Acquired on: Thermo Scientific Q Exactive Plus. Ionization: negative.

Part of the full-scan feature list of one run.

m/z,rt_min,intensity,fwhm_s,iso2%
182.0462,5.11,1.0e5,4,-
524.1826,5.11,9.4e4,4,-
89.0245,5.13,9.2e5,7,-
137.0246,5.13,6.8e5,5,-
93.0346,5.13,1.9e5,4,-
263.1405,5.14,1.5e5,4,-
305.0704,5.16,7.9e5,19,5
284.1256,5.16,6.5e5,4,1
369.1782,5.16,1.1e5,6,-
202.0725,5.16,9.6e4,5,-
314.1363,5.16,9.1e4,4,-
293.1148,5.17,9.4e5,3,-
245.0129,5.17,2.3e5,4,5
435.1195,5.17,1.5e5,5,-
350.1364,5.17,7.6e4,3,-
257.1400,5.18,1.8e5,3,-
235.0828,5.18,8.8e4,4,-
302.1073,5.18,9.0e4,3,-
211.0616,5.20,1.6e5,3,-
408.1417,5.20,3.0e5,3,4
196.0618,5.20,7.9e4,10,-
339.1664,5.22,1.2e5,19,-
385.0604,5.22,1.1e5,20,-
309.1196,5.24,2.9e5,3,-
289.0392,5.24,1.5e5,3,-
246.1350,5.25,7.8e4,3,-
161.0821,5.27,5.1e5,4,-
287.1253,5.28,2.1e5,4,-
245.0935,5.28,1.2e5,6,-
243.1717,5.29,4.5e5,3,-
468.2203,5.29,3.4e5,9,7
172.0982,5.29,1.6e5,5,-
342.1674,5.29,1.2e5,17,-
428.1498,5.29,1.0e5,5,-
316.1516,5.29,8.5e4,3,-
358.1988,5.32,1.7e5,4,-
254.0496,5.33,3.1e5,3,-
206.0462,5.35,4.9e5,3,-
269.0420,5.35,8.2e4,4,-
89.0245,5.36,8.7e5,3,-
146.9661,5.39,3.0e5,89,-
293.1512,5.42,2.4e5,3,-
179.0354,5.42,1.2e5,4,-
190.0513,5.43,4.5e5,4,-
215.0830,5.43,1.7e5,4,-
390.1159,5.43,1.3e5,3,-
222.0809,5.43,5.9e5,4,4
328.1516,5.43,1.4e5,3,-
181.0510,5.45,2.3e5,5,-
220.0619,5.45,9.1e5,4,-
472.2418,5.46,2.5e5,3,-
358.1989,5.46,2.3e5,4,-
201.0772,5.46,1.2e5,4,-
234.0809,5.47,3.8e5,4,5
355.1992,5.47,1.7e5,3,-
374.1603,5.47,7.9e4,5,-
310.0937,5.48,2.8e5,3,-
245.0129,5.48,9.4e4,4,-
324.0841,5.48,8.9e4,3,-
258.0447,5.48,7.6e4,3,-
89.0245,5.49,9.4e5,18,-
241.1198,5.49,2.2e5,4,-
151.0402,5.50,6.7e5,4,-
391.2091,5.50,1.6e5,3,-
197.0434,5.50,1.4e5,6,-
107.0503,5.50,1.1e5,4,-
341.9685,5.50,9.6e4,6,-
219.0278,5.50,9.4e4,4,-
132.0748,5.50,3.8e5,3,-
342.1310,5.50,9.2e4,3,-
375.2140,5.50,7.6e4,9,-
112.9857,5.51,7.2e5,46,-
181.0145,5.51,8.7e4,3,-
199.0590,5.53,1.8e5,5,-
630.2566,5.53,1.2e5,3,-
275.9942,5.53,1.1e5,5,-
396.1778,5.53,7.7e4,4,-
318.1099,5.53,9.6e4,4,-
224.0567,5.54,1.3e5,5,-
246.0986,5.54,8.6e4,4,-
343.1989,5.54,8.2e4,7,-
281.0604,5.55,9.9e4,4,-
263.1404,5.55,9.7e4,4,-
300.1568,5.58,1.7e5,4,-
363.1526,5.58,1.2e5,4,-
159.0665,5.59,2.8e5,6,-
261.1248,5.60,7.9e5,30,-
331.1312,5.60,3.7e5,4,-
438.1379,5.60,1.7e5,4,-
316.1881,5.60,9.5e4,4,-
267.1293,5.62,2.1e5,4,-
275.1042,5.62,1.8e5,4,-
222.0810,5.63,8.7e4,3,-
344.1829,5.64,7.4e5,4,2
358.1987,5.64,2.4e5,5,-
203.0928,5.64,1.4e5,4,-
383.0448,5.64,1.0e5,4,-
652.4028,5.65,8.1e5,2,8
202.1088,5.65,2.0e5,4,-
111.0816,5.65,1.1e5,4,-
